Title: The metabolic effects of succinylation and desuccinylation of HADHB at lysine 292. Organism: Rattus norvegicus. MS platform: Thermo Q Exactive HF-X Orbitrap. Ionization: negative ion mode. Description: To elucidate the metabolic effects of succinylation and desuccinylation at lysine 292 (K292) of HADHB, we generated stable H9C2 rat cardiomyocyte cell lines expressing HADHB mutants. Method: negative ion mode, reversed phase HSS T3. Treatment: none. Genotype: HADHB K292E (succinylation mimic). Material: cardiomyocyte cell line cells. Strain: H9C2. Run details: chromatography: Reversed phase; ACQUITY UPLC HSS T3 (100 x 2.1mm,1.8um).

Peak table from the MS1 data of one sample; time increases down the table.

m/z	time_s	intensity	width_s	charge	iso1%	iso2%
158.0893	372	5.4e5	7	-	-	-
283.1907	373	4.1e6	25	-	-	-
473.2197	373	4.1e6	5	1	26	-
293.1240	373	1.5e6	4	-	-	-
225.0508	373	1.1e6	11	-	-	-
752.5436	373	9.9e5	5	-	-	-
252.1685	373	7.9e5	7	-	-	-
542.2401	373	7.3e5	5	-	-	-
814.5619	373	6.7e5	4	-	-	-
124.0394	373	6.6e5	13	-	-	-
157.8623	373	5.1e5	4	-	-	-
233.1035	373	2.4e6	5	-	-	-
777.5623	373	1.0e6	6	-	-	-
333.1199	373	1.0e6	15	-	-	-
351.1826	373	9.9e5	9	-	-	-
141.0910	373	7.8e5	16	-	-	-
857.5190	373	7.3e5	13	-	-	-
417.3215	373	6.9e5	10	-	-	-
395.2429	374	2.9e6	5	-	-	-
300.0260	374	2.9e6	4	-	-	-
301.0231	374	1.3e6	4	-	-	-
208.0608	374	1.1e6	5	-	-	-
215.1288	374	1.1e6	10	-	-	-
431.2202	374	9.4e5	4	-	-	-
159.0292	374	7.2e5	8	-	-	-
297.2065	374	5.4e5	8	-	-	-
210.1577	374	4.9e5	5	-	-	-
239.0473	375	1.3e6	11	-	-	-
144.9906	375	6.6e5	10	-	-	-
496.3045	375	6.6e5	4	-	-	-
530.2892	375	6.5e5	7	-	-	-
474.6894	375	6.1e5	4	-	-	-
343.2483	375	5.9e5	3	-	-	-
718.5369	375	5.5e5	7	-	-	-
430.1951	375	5.0e5	4	-	-	-
200.0106	376	4.2e6	6	-	-	-
248.0801	376	1.6e6	32	-	-	-
257.1212	376	1.5e6	4	-	-	-
272.1681	376	1.5e6	10	-	-	-
202.0085	376	1.4e6	4	-	-	-
